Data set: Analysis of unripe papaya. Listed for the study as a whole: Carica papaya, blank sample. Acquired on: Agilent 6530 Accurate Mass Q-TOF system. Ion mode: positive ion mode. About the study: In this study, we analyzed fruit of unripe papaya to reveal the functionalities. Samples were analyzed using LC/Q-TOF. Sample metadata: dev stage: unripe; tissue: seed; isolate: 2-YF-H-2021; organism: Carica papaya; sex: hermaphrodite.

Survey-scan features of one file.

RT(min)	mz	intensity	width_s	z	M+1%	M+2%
27.10	302.302	2.3e4	5	1	23	-
27.18	127.071	8.2e3	349	-	-	-
27.22	331.000	4.4e3	8	-	-	-
27.22	127.023	3.8e3	124	-	-	-
27.23	327.005	1.3e4	8	-	-	-
27.24	329.002	1.3e4	8	-	-	-
27.64	236.219	4.3e3	6	-	-	-
27.65	219.193	1.2e4	6	-	-	-
27.65	107.069	7.1e3	6	1	8	-
27.77	446.250	1.0e4	5	1	32	9
27.78	415.208	3.4e4	5	1	28	5
27.78	473.260	4.6e3	5	1	41	-
27.78	432.234	3.4e4	5	1	28	5
27.99	111.116	6.7e3	6	1	15	-
28.01	129.126	1.3e4	6	-	-	-
28.13	520.335	2.0e4	5	1	29	8
28.48	432.234	4.9e3	5	-	-	-
28.48	415.208	4.8e3	6	1	30	-
28.63	217.177	4.3e3	6	-	-	-
28.64	111.116	2.0e4	6	1	12	-
28.64	199.167	3.1e4	6	1	16	2
28.64	285.153	4.4e3	6	-	-	-
28.65	69.070	3.8e3	6	-	-	-
28.92	151.034	4.3e3	127	-	-	-
28.94	496.336	4.8e3	6	1	31	-
28.96	231.157	1.4e4	6	1	17	-
29.17	304.297	4.1e4	5	-	-	-
29.18	305.300	9.0e3	6	1	13	-
29.24	223.062	4.7e3	6	1	23	-
29.25	297.080	5.3e3	5	-	-	-
29.37	221.116	4.5e3	6	1	15	-
29.39	537.376	4.0e3	7	1	27	-
29.41	330.334	4.0e3	5	1	36	-
29.45	270.313	4.5e3	8	-	-	-
29.46	515.363	5.8e3	7	-	-	-
29.56	493.349	8.1e3	7	2	60	-
29.63	471.838	6.4e3	7	1	12	-
29.64	471.336	1.2e4	7	-	-	-
29.66	522.352	1.4e4	6	-	-	-
29.68	523.354	4.4e3	6	1	23	-
29.73	449.825	8.3e3	6	-	-	-
29.74	449.323	1.6e4	7	1	17	-
29.74	219.193	3.8e3	7	1	16	-
29.82	267.157	8.8e3	6	1	22	-
29.83	427.311	1.7e4	7	2	46	-
29.84	149.058	3.7e3	6	-	-	-
29.92	792.562	3.8e3	7	1	44	-
29.92	405.298	1.5e4	7	2	44	-
30.01	748.535	8.1e3	7	1	42	15
30.12	404.276	6.9e3	6	-	-	-
30.12	418.291	4.5e3	6	-	-	-
30.13	337.213	4.0e3	6	-	-	-
30.13	704.509	8.9e3	7	1	40	13
30.23	660.484	8.2e3	7	1	39	-
30.33	616.457	8.7e3	7	1	41	9
30.40	402.354	7.6e3	5	1	31	-
30.43	572.431	9.1e3	7	-	-	-
30.45	207.172	5.6e3	6	-	-	-
30.50	226.214	4.7e3	6	-	-	-
30.54	528.405	9.8e3	7	1	37	-
30.57	267.169	6.8e3	6	-	-	-
30.59	279.228	4.3e3	6	-	-	-
30.67	484.379	1.1e4	8	-	-	-
30.75	440.354	1.2e4	7	-	-	-
30.85	327.075	8.3e3	7	1	24	-
30.86	396.328	1.1e4	7	-	-	-
30.96	352.302	8.2e3	7	-	-	-
30.97	291.250	4.2e3	6	1	22	-
30.99	308.276	6.0e3	7	-	-	-
31.04	247.224	5.0e3	6	-	-	-
31.17	452.318	1.4e5	5	1	23	-
31.18	454.327	5.9e3	5	-	-	-
31.20	332.328	1.2e4	6	1	25	4
31.21	284.328	9.9e3	9	1	25	-
31.30	311.162	4.2e3	6	1	23	-
31.66	298.177	5.5e3	6	-	-	-
31.73	295.224	3.9e3	5	-	-	-
31.78	293.172	6.7e3	5	-	-	-
32.01	259.188	1.3e4	6	1	18	-
32.06	326.376	4.5e3	5	1	29	-
32.07	163.130	6.0e3	469	-	-	-
32.09	389.108	9.9e3	6	1	41	-
32.09	373.096	4.0e3	6	-	-	-
32.10	374.192	6.4e3	7	1	28	-
32.10	365.133	4.8e3	7	1	21	-
32.11	371.098	1.6e4	5	1	40	-
32.11	297.080	9.0e3	6	-	-	-
32.11	163.074	2.1e4	9	-	-	-
32.12	343.151	1.5e4	7	1	25	5
32.12	360.178	6.0e3	6	-	-	-
32.28	261.107	4.2e3	350	-	-	-
32.37	522.245	5.1e3	5	1	36	11
32.44	340.391	2.4e4	5	1	26	-
32.46	430.385	5.9e3	6	1	31	-
32.50	228.230	1.4e4	6	-	-	-
32.56	273.183	1.1e4	6	-	-	-
32.64	310.199	4.8e3	7	1	19	-
32.66	279.157	2.3e5	6	1	17	2
32.66	149.022	1.1e5	6	1	9	1
32.66	205.084	7.4e4	6	1	13	-
32.66	301.139	1.0e4	7	1	19	-
32.67	317.112	4.4e3	7	1	25	-
32.97	400.375	4.4e3	6	1	29	-
32.97	360.359	3.7e3	5	1	31	-
33.03	418.292	5.1e3	6	-	-	-
33.16	312.360	2.7e4	9	1	24	-
33.27	254.246	2.6e4	6	1	19	-
33.30	370.199	1.6e4	5	1	29	-
33.57	369.122	5.6e3	5	1	21	-
33.59	556.438	4.1e3	7	1	37	-
33.70	512.411	4.8e3	7	-	-	-
33.73	337.214	3.9e3	5	-	-	-
33.81	468.386	6.1e3	7	1	31	11
33.91	424.359	8.9e3	7	-	-	-
33.92	329.157	1.5e4	5	-	-	-
33.92	461.282	4.2e3	6	-	-	-
33.92	403.230	8.0e4	5	1	21	4
33.92	425.211	2.0e4	6	1	22	6
33.92	441.185	7.6e3	6	-	-	-
33.93	434.271	2.0e4	6	1	24	-
34.00	289.236	1.2e4	6	-	-	-
34.00	306.263	6.3e3	6	1	24	-
34.00	171.143	4.4e3	7	-	-	-
34.01	380.334	1.3e4	6	1	26	-
34.04	363.307	4.1e3	7	-	-	-
34.06	336.309	2.1e4	7	1	22	-
34.06	319.281	1.1e4	6	-	-	-
34.08	111.116	5.3e3	7	1	16	-
34.08	304.246	1.1e4	7	-	-	-
34.09	199.167	1.5e4	7	-	-	-
34.10	280.261	1.1e4	6	-	-	-
34.11	287.219	8.9e3	7	1	19	-
34.12	292.282	7.0e3	6	-	-	-
34.14	275.255	1.0e4	7	1	17	-
34.30	489.223	2.3e4	5	1	34	-
34.30	506.249	1.2e4	5	1	40	7
34.30	547.276	8.1e3	5	1	35	-
34.34	339.230	6.7e3	5	-	-	-
34.37	388.390	1.5e4	6	1	30	-
34.58	239.126	6.9e3	553	-	-	-
34.59	268.260	4.0e3	5	1	27	-
34.66	340.391	6.6e4	8	1	26	-
34.72	352.316	4.1e3	9	-	-	-
34.87	357.239	3.9e3	5	-	-	-
34.88	177.125	5.9e3	4	-	-	-
35.08	394.348	3.9e3	14	-	-	-
35.10	350.323	4.7e3	15	-	-	-
35.16	489.393	1.2e4	37	-	-	-
35.16	327.250	4.4e3	35	-	-	-
35.17	502.405	6.7e3	21	-	-	-
35.21	488.390	4.2e4	37	-	-	-
35.26	256.261	5.6e3	5	1	27	-
35.33	398.230	3.6e5	5	1	26	4
35.34	149.022	2.4e4	6	-	-	-
35.34	456.282	2.4e4	6	1	33	7
35.34	420.211	1.2e4	6	1	32	-
35.34	436.185	8.5e3	5	1	28	17
35.34	498.293	4.9e3	5	1	37	-
35.52	420.315	1.6e4	84	-	-	-
35.54	419.312	5.3e4	86	-	-	-
35.58	311.161	3.9e3	5	-	-	-
35.74	368.422	6.2e5	7	1	27	4
35.79	291.193	2.8e4	6	1	19	4
35.79	161.058	8.4e3	6	-	-	-
35.80	179.068	3.1e4	6	1	11	-
35.81	282.277	5.4e4	6	1	20	-
35.91	658.518	5.3e3	18	1	42	-
36.22	663.448	1.5e4	62	1	48	-
36.29	684.197	1.2e4	66	-	-	-
36.29	686.196	6.7e3	65	-	-	-
36.29	721.501	3.8e3	42	-	-	-
36.33	452.373	8.6e3	19	-	-	-
36.46	554.172	4.4e3	5	-	-	-
36.49	685.198	8.4e3	67	-	-	-
36.65	452.383	5.5e3	9	-	-	-
36.65	208.167	4.6e3	6	-	-	-
36.65	226.178	2.5e4	7	1	17	-
36.65	244.188	6.4e3	7	1	19	-
36.65	444.377	8.9e3	8	1	29	-
36.65	417.364	4.5e3	8	-	-	-
36.70	408.362	5.1e3	8	-	-	-
36.75	432.190	5.2e3	5	1	29	42
36.75	364.339	4.6e3	8	1	28	-
36.86	417.350	3.7e3	5	-	-	-
36.96	226.178	2.2e4	8	1	21	-
36.96	417.363	6.8e3	9	1	27	-
36.96	244.189	2.2e4	7	1	17	2
36.97	228.194	3.2e4	7	1	15	-
36.97	444.377	1.1e4	9	-	-	-
37.00	396.452	4.1e3	16	-	-	-
37.17	391.282	8.2e3	124	1	29	8
37.54	922.010	1.4e4	2	1	20	-
37.54	121.051	4.4e3	1	-	-	-
37.57	368.423	1.1e4	10	-	-	-
37.59	228.196	4.6e3	4	-	-	-
37.61	391.282	7.0e3	5	1	29	-
37.64	419.312	1.1e4	5	1	31	-
37.67	239.127	4.8e3	10	-	-	-
37.69	419.317	1.1e4	1	-	-	-
37.69	163.076	4.3e3	1	-	-	-
